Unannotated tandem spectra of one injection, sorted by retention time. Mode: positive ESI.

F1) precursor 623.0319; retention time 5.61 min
m/z 623.0320 | int 984; m/z 558.0146 | int 363; m/z 541.0046 | int 94; m/z 540.0045 | int 1000; m/z 478.9869 | int 52; m/z 477.9848 | int 423; m/z 475.9898 | int 261; m/z 457.9798 | int 68; m/z 455.9813 | int 197; m/z 415.9680 | int 143; m/z 413.9705 | int 145; m/z 395.9604 | int 49; m/z 393.9645 | int 262; m/z 373.9567 | int 48; m/z 353.9483 | int 47; m/z 351.9523 | int 87; m/z 331.9438 | int 138; m/z 290.9147 | int 46; m/z 289.9308 | int 76; m/z 287.9359 | int 50; m/z 125.9650 | int 41

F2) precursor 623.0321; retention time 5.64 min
m/z 623.0318 | int 880; m/z 558.0151 | int 338; m/z 541.0054 | int 108; m/z 540.0037 | int 1000; m/z 477.9857 | int 384; m/z 475.9894 | int 254; m/z 457.9777 | int 68; m/z 455.9833 | int 194; m/z 415.9658 | int 144; m/z 413.9706 | int 151; m/z 393.9638 | int 215; m/z 373.9580 | int 39; m/z 353.9446 | int 43; m/z 351.9524 | int 88; m/z 333.9395 | int 49; m/z 331.9448 | int 115; m/z 329.9460 | int 41; m/z 291.9239 | int 42; m/z 290.9153 | int 51; m/z 289.9305 | int 80; m/z 287.9359 | int 54; m/z 269.9226 | int 42; m/z 125.9644 | int 42

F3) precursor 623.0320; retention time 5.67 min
m/z 623.0317 | int 857; m/z 559.0176 | int 37; m/z 558.0162 | int 297; m/z 541.0061 | int 77; m/z 540.0028 | int 1000; m/z 477.9854 | int 364; m/z 475.9901 | int 194; m/z 457.9772 | int 54; m/z 455.9818 | int 184; m/z 415.9653 | int 128; m/z 413.9719 | int 158; m/z 393.9636 | int 265; m/z 373.9556 | int 38; m/z 353.9464 | int 56; m/z 351.9519 | int 77; m/z 333.9397 | int 40; m/z 331.9435 | int 120; m/z 329.9495 | int 43; m/z 311.9385 | int 36; m/z 291.9276 | int 39; m/z 290.9153 | int 58; m/z 289.9328 | int 74; m/z 287.9352 | int 38; m/z 125.9644 | int 44

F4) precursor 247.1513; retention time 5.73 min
m/z 166.0959 | int 70; m/z 154.0494 | int 161; m/z 148.0648 | int 100; m/z 125.0617 | int 115; m/z 124.0598 | int 1000; m/z 120.0535 | int 254; m/z 107.0323 | int 51; m/z 70.0314 | int 58

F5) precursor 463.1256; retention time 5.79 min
m/z 359.0228 | int 34; m/z 356.0601 | int 40; m/z 355.0603 | int 57; m/z 301.0485 | int 149; m/z 300.0497 | int 313; m/z 299.0495 | int 1000; m/z 284.9970 | int 139; m/z 284.0199 | int 31; m/z 283.0188 | int 122; m/z 282.0395 | int 73; m/z 281.0375 | int 268; m/z 266.9852 | int 74; m/z 265.0043 | int 32; m/z 227.0207 | int 102; m/z 226.0263 | int 204; m/z 225.0261 | int 924; m/z 224.0466 | int 102; m/z 223.0466 | int 527; m/z 208.0159 | int 35; m/z 207.0136 | int 121; m/z 167.0335 | int 74; m/z 149.0206 | int 64

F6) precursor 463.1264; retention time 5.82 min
m/z 359.0238 | int 33; m/z 356.0589 | int 32; m/z 355.0631 | int 101; m/z 301.0462 | int 173; m/z 300.0490 | int 312; m/z 299.0496 | int 1000; m/z 297.0708 | int 55; m/z 285.9957 | int 47; m/z 284.9973 | int 139; m/z 283.0232 | int 90; m/z 282.0399 | int 96; m/z 281.0385 | int 244; m/z 266.9867 | int 65; m/z 265.0043 | int 42; m/z 227.0211 | int 88; m/z 226.0261 | int 181; m/z 225.0256 | int 979; m/z 224.0463 | int 142; m/z 223.0462 | int 524; m/z 208.0117 | int 49; m/z 207.0133 | int 132; m/z 167.0331 | int 84; m/z 149.0212 | int 63

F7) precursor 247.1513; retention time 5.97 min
m/z 165.0908 | int 82; m/z 154.0490 | int 208; m/z 148.0635 | int 354; m/z 124.0600 | int 1000; m/z 120.0528 | int 376; m/z 98.0292 | int 58; m/z 91.0234 | int 54

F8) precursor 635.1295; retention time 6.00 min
m/z 635.1301 | int 1000; m/z 633.4537 | int 93; m/z 633.1592 | int 62

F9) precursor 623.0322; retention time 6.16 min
m/z 623.0313 | int 898; m/z 558.0144 | int 346; m/z 541.0081 | int 88; m/z 540.0041 | int 1000; m/z 477.9854 | int 333; m/z 475.9893 | int 230; m/z 457.9798 | int 62; m/z 455.9831 | int 187; m/z 415.9655 | int 114; m/z 413.9693 | int 157; m/z 395.9590 | int 42; m/z 393.9631 | int 220; m/z 373.9566 | int 42; m/z 353.9478 | int 41; m/z 351.9498 | int 106; m/z 331.9444 | int 103; m/z 329.9478 | int 41; m/z 311.9355 | int 44; m/z 291.9279 | int 39; m/z 289.9310 | int 59; m/z 287.9353 | int 40; m/z 269.9235 | int 38; m/z 125.9650 | int 38

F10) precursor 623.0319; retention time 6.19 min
m/z 623.0322 | int 950; m/z 558.0140 | int 323; m/z 541.0061 | int 104; m/z 540.0035 | int 1000; m/z 478.9841 | int 43; m/z 477.9849 | int 335; m/z 475.9901 | int 239; m/z 457.9784 | int 69; m/z 455.9822 | int 186; m/z 415.9671 | int 158; m/z 413.9720 | int 125; m/z 395.9617 | int 46; m/z 393.9625 | int 227; m/z 351.9504 | int 100; m/z 331.9430 | int 113; m/z 311.9372 | int 44; m/z 290.9148 | int 40; m/z 289.9294 | int 66

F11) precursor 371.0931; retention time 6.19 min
m/z 355.0629 | int 52; m/z 305.0077 | int 36; m/z 303.0098 | int 108; m/z 301.0515 | int 61; m/z 300.0480 | int 148; m/z 299.0494 | int 421; m/z 286.9952 | int 118; m/z 285.9971 | int 292; m/z 284.9968 | int 1000; m/z 283.0194 | int 155; m/z 282.0404 | int 34; m/z 281.0387 | int 130; m/z 278.9618 | int 31; m/z 270.9598 | int 41; m/z 269.9649 | int 88; m/z 268.9641 | int 403; m/z 267.9854 | int 74; m/z 266.9852 | int 460; m/z 265.0052 | int 31; m/z 250.9517 | int 41; m/z 225.0268 | int 36; m/z 169.0117 | int 75; m/z 167.0333 | int 68; m/z 151.0038 | int 42; m/z 149.0195 | int 96; m/z 91.0276 | int 90; m/z 73.0128 | int 163

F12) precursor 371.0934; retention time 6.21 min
m/z 368.4149 | int 52; m/z 355.0583 | int 50; m/z 305.0043 | int 31; m/z 303.0107 | int 93; m/z 301.0469 | int 59; m/z 300.0518 | int 215; m/z 299.0502 | int 490; m/z 286.9962 | int 169; m/z 285.9965 | int 234; m/z 284.9965 | int 1000; m/z 284.0204 | int 39; m/z 283.0186 | int 160; m/z 281.0355 | int 141; m/z 269.9663 | int 81; m/z 268.9658 | int 354; m/z 267.9873 | int 150; m/z 266.9850 | int 357; m/z 266.0029 | int 62; m/z 225.0194 | int 36; m/z 169.0160 | int 31; m/z 168.0330 | int 34; m/z 167.0325 | int 144; m/z 150.9991 | int 34; m/z 149.0209 | int 80; m/z 132.9860 | int 65; m/z 91.0242 | int 49; m/z 73.0128 | int 271

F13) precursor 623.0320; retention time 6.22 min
m/z 623.0320 | int 1000; m/z 558.0142 | int 350; m/z 541.0062 | int 98; m/z 540.0043 | int 987; m/z 477.9853 | int 336; m/z 475.9904 | int 231; m/z 457.9809 | int 64; m/z 455.9815 | int 182; m/z 415.9665 | int 140; m/z 413.9700 | int 145; m/z 395.9600 | int 46; m/z 393.9633 | int 244; m/z 373.9580 | int 54; m/z 353.9472 | int 63; m/z 351.9523 | int 93; m/z 331.9435 | int 105; m/z 291.9265 | int 58; m/z 290.9146 | int 52; m/z 289.9311 | int 70; m/z 269.9236 | int 44

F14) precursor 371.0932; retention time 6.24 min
m/z 368.4223 | int 50; m/z 355.0563 | int 69; m/z 304.0126 | int 63; m/z 303.0081 | int 103; m/z 301.0474 | int 53; m/z 300.0557 | int 96; m/z 299.0495 | int 377; m/z 286.9930 | int 181; m/z 285.9987 | int 197; m/z 284.9968 | int 1000; m/z 284.0186 | int 41; m/z 283.0205 | int 144; m/z 282.0362 | int 37; m/z 281.0400 | int 88; m/z 270.9581 | int 84; m/z 269.9704 | int 101; m/z 268.9651 | int 255; m/z 267.9890 | int 105; m/z 266.9850 | int 250; m/z 265.0094 | int 72; m/z 250.9604 | int 47; m/z 225.0242 | int 89; m/z 169.0114 | int 37; m/z 167.0340 | int 115; m/z 149.0217 | int 136; m/z 91.0262 | int 55; m/z 74.0136 | int 65; m/z 73.0123 | int 252

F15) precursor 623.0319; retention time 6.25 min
m/z 623.0320 | int 1000; m/z 558.0151 | int 337; m/z 541.0070 | int 100; m/z 540.0033 | int 977; m/z 478.9822 | int 47; m/z 477.9857 | int 378; m/z 475.9899 | int 217; m/z 457.9781 | int 64; m/z 455.9823 | int 193; m/z 415.9668 | int 141; m/z 413.9714 | int 127; m/z 395.9601 | int 42; m/z 393.9642 | int 223; m/z 353.9479 | int 54; m/z 351.9496 | int 90; m/z 331.9435 | int 127; m/z 290.9147 | int 48; m/z 289.9315 | int 50

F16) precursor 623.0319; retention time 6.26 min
m/z 623.0311 | int 825; m/z 558.0157 | int 347; m/z 541.0068 | int 105; m/z 540.0044 | int 1000; m/z 477.9845 | int 385; m/z 475.9886 | int 222; m/z 457.9800 | int 69; m/z 455.9825 | int 181; m/z 415.9659 | int 146; m/z 413.9716 | int 143; m/z 393.9629 | int 223; m/z 373.9561 | int 36; m/z 353.9468 | int 52; m/z 351.9508 | int 81; m/z 333.9390 | int 39; m/z 331.9442 | int 129; m/z 329.9476 | int 37; m/z 291.9252 | int 39; m/z 290.9165 | int 46; m/z 289.9312 | int 68; m/z 274.9194 | int 36; m/z 269.9229 | int 57; m/z 125.9648 | int 41

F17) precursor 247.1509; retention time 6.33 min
m/z 165.0909 | int 201; m/z 154.0504 | int 110; m/z 153.0440 | int 44; m/z 148.0627 | int 472; m/z 124.0601 | int 1000; m/z 120.0531 | int 115; m/z 107.0312 | int 69; m/z 98.0303 | int 70; m/z 83.0253 | int 51

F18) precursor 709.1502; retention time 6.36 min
m/z 709.1500 | int 1000; m/z 707.1804 | int 53; m/z 691.1448 | int 18; m/z 537.4832 | int 21; m/z 437.1782 | int 19; m/z 381.2930 | int 48; m/z 357.0572 | int 16; m/z 341.2612 | int 42; m/z 293.1185 | int 15; m/z 198.9553 | int 16; m/z 197.0676 | int 22

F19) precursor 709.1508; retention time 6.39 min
m/z 709.1481 | int 1000; m/z 707.3568 | int 33; m/z 707.1765 | int 28; m/z 706.5103 | int 29; m/z 381.2939 | int 67; m/z 356.0630 | int 32; m/z 299.0518 | int 38

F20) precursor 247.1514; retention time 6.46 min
m/z 189.0954 | int 38; m/z 172.0888 | int 46; m/z 165.0903 | int 79; m/z 154.0503 | int 159; m/z 148.0638 | int 284; m/z 124.0601 | int 1000; m/z 120.0534 | int 156; m/z 107.0314 | int 83; m/z 98.0308 | int 53

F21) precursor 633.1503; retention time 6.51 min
m/z 633.1503 | int 1000; m/z 631.4562 | int 15; m/z 359.0226 | int 9; m/z 358.0598 | int 10; m/z 357.0596 | int 40; m/z 356.0603 | int 36; m/z 355.0600 | int 23; m/z 301.0453 | int 17; m/z 300.0518 | int 13; m/z 299.0532 | int 9; m/z 286.9928 | int 27; m/z 286.0036 | int 13; m/z 284.9937 | int 11; m/z 227.0236 | int 9; m/z 226.0264 | int 9; m/z 225.0419 | int 28; m/z 149.0191 | int 13; m/z 73.0129 | int 8

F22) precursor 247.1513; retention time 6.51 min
m/z 165.0887 | int 43; m/z 148.0635 | int 231; m/z 125.0630 | int 97; m/z 124.0600 | int 1000; m/z 120.0537 | int 179; m/z 107.0326 | int 43; m/z 98.0284 | int 59; m/z 83.0290 | int 42

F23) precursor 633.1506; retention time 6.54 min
m/z 633.1509 | int 1000; m/z 373.0867 | int 7; m/z 361.0182 | int 13; m/z 359.0557 | int 5; m/z 359.0185 | int 6; m/z 358.0588 | int 15; m/z 357.0589 | int 39; m/z 356.0610 | int 19; m/z 355.0626 | int 25; m/z 301.0474 | int 17; m/z 300.0500 | int 13; m/z 299.0504 | int 19; m/z 286.9935 | int 16; m/z 285.9973 | int 10; m/z 284.9969 | int 18; m/z 283.0430 | int 6; m/z 281.0386 | int 8; m/z 268.9853 | int 6; m/z 226.0322 | int 6; m/z 225.0432 | int 20; m/z 224.0483 | int 9; m/z 223.0457 | int 21; m/z 167.0332 | int 9; m/z 149.0226 | int 5; m/z 73.0108 | int 6

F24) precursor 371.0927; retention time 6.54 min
m/z 368.4151 | int 87; m/z 303.0071 | int 169; m/z 299.0522 | int 235; m/z 286.9941 | int 107; m/z 285.9972 | int 193; m/z 284.9964 | int 1000; m/z 283.0213 | int 189; m/z 281.0383 | int 123; m/z 270.9422 | int 54; m/z 269.9582 | int 99; m/z 268.9640 | int 274; m/z 267.9846 | int 93; m/z 266.9873 | int 254; m/z 265.0098 | int 98; m/z 167.0346 | int 104; m/z 151.0019 | int 123; m/z 149.0197 | int 70; m/z 91.0257 | int 114; m/z 73.0123 | int 242

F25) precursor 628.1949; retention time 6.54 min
m/z 429.0821 | int 105; m/z 373.0794 | int 66; m/z 372.0939 | int 95; m/z 371.0931 | int 204; m/z 361.0172 | int 60; m/z 360.0201 | int 123; m/z 359.0197 | int 276; m/z 357.0597 | int 263; m/z 356.0603 | int 361; m/z 355.0607 | int 1000; m/z 341.0104 | int 60; m/z 303.0097 | int 60; m/z 301.0488 | int 63; m/z 300.0522 | int 163; m/z 299.0500 | int 527; m/z 297.0700 | int 84; m/z 286.9937 | int 87; m/z 285.9970 | int 135; m/z 284.9968 | int 468; m/z 281.0375 | int 184; m/z 266.9851 | int 107; m/z 225.0268 | int 279; m/z 224.0479 | int 92; m/z 223.0462 | int 540; m/z 207.0136 | int 58; m/z 167.0332 | int 79; m/z 91.0259 | int 56; m/z 73.0121 | int 86

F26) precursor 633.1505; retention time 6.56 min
m/z 633.1501 | int 1000; m/z 431.0801 | int 6; m/z 373.0902 | int 11; m/z 372.0927 | int 6; m/z 361.0167 | int 11; m/z 360.0232 | int 6; m/z 359.0269 | int 7; m/z 358.0617 | int 13; m/z 357.0598 | int 44; m/z 356.0613 | int 24; m/z 355.0596 | int 27; m/z 305.0073 | int 5; m/z 301.0483 | int 21; m/z 300.0505 | int 14; m/z 299.0497 | int 18; m/z 286.9945 | int 15; m/z 285.9962 | int 10; m/z 284.9961 | int 22; m/z 268.9813 | int 6; m/z 227.0222 | int 10; m/z 225.0323 | int 14; m/z 224.0477 | int 12; m/z 223.0471 | int 17; m/z 167.0329 | int 6; m/z 73.0126 | int 5

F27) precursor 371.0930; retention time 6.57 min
m/z 368.4166 | int 58; m/z 356.0500 | int 38; m/z 355.0609 | int 68; m/z 303.0098 | int 56; m/z 301.0498 | int 59; m/z 300.0517 | int 82; m/z 299.0511 | int 418; m/z 286.9963 | int 160; m/z 285.9955 | int 323; m/z 284.9972 | int 1000; m/z 284.0150 | int 55; m/z 283.0193 | int 102; m/z 282.0325 | int 35; m/z 281.0372 | int 97; m/z 278.9574 | int 44; m/z 270.9565 | int 62; m/z 269.9638 | int 96; m/z 268.9651 | int 368; m/z 267.9840 | int 160; m/z 266.9854 | int 330; m/z 265.0046 | int 55; m/z 225.0230 | int 68; m/z 169.0142 | int 90; m/z 167.0323 | int 131; m/z 149.0206 | int 72; m/z 91.0260 | int 42; m/z 74.0135 | int 36; m/z 73.0128 | int 188

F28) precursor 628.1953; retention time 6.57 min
m/z 429.0839 | int 84; m/z 373.0763 | int 58; m/z 372.0933 | int 91; m/z 371.0919 | int 205; m/z 361.0190 | int 56; m/z 360.0206 | int 90; m/z 359.0187 | int 260; m/z 357.0592 | int 194; m/z 356.0627 | int 416; m/z 355.0610 | int 1000; m/z 341.0082 | int 88; m/z 303.0099 | int 78; m/z 301.0479 | int 93; m/z 300.0507 | int 148; m/z 299.0500 | int 589; m/z 297.0713 | int 65; m/z 286.9947 | int 65; m/z 285.9979 | int 131; m/z 284.9969 | int 485; m/z 281.0383 | int 119; m/z 266.9847 | int 107; m/z 226.0260 | int 69; m/z 225.0266 | int 326; m/z 224.0463 | int 107; m/z 223.0467 | int 524; m/z 167.0339 | int 73; m/z 149.0216 | int 79; m/z 73.0121 | int 117

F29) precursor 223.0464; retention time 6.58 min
m/z 210.9939 | int 81; m/z 209.9956 | int 109; m/z 208.9928 | int 1000; m/z 208.0158 | int 39; m/z 207.0135 | int 612; m/z 198.9506 | int 41; m/z 196.9568 | int 39; m/z 194.9790 | int 51; m/z 192.9748 | int 44; m/z 191.9809 | int 119; m/z 190.9812 | int 575; m/z 180.9572 | int 57; m/z 178.9451 | int 41; m/z 170.9909 | int 32; m/z 169.0140 | int 73; m/z 164.9657 | int 38; m/z 154.9951 | int 67; m/z 150.9995 | int 60; m/z 132.9865 | int 52; m/z 73.0130 | int 58

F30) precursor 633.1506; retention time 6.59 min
m/z 633.1499 | int 1000; m/z 373.0888 | int 9; m/z 361.0162 | int 14; m/z 360.0180 | int 8; m/z 359.0564 | int 5; m/z 359.0194 | int 7; m/z 358.0586 | int 15; m/z 357.0599 | int 56; m/z 356.0602 | int 28; m/z 355.0593 | int 30; m/z 343.0084 | int 5; m/z 302.0478 | int 6; m/z 301.0472 | int 21; m/z 300.0487 | int 12; m/z 299.0493 | int 21; m/z 286.9939 | int 23; m/z 285.9953 | int 13; m/z 284.9982 | int 15; m/z 283.0387 | int 7; m/z 268.9825 | int 8; m/z 227.0244 | int 8; m/z 226.0275 | int 6; m/z 225.0300 | int 17; m/z 224.0454 | int 13; m/z 223.0461 | int 29; m/z 167.0339 | int 7; m/z 149.0195 | int 7; m/z 73.0122 | int 6

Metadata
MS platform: impact HD
Study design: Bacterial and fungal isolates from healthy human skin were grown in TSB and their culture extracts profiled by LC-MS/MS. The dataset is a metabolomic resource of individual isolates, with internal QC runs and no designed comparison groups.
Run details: run type: pooled QC
Title: Human Skin Microbiome Isolates
Tags: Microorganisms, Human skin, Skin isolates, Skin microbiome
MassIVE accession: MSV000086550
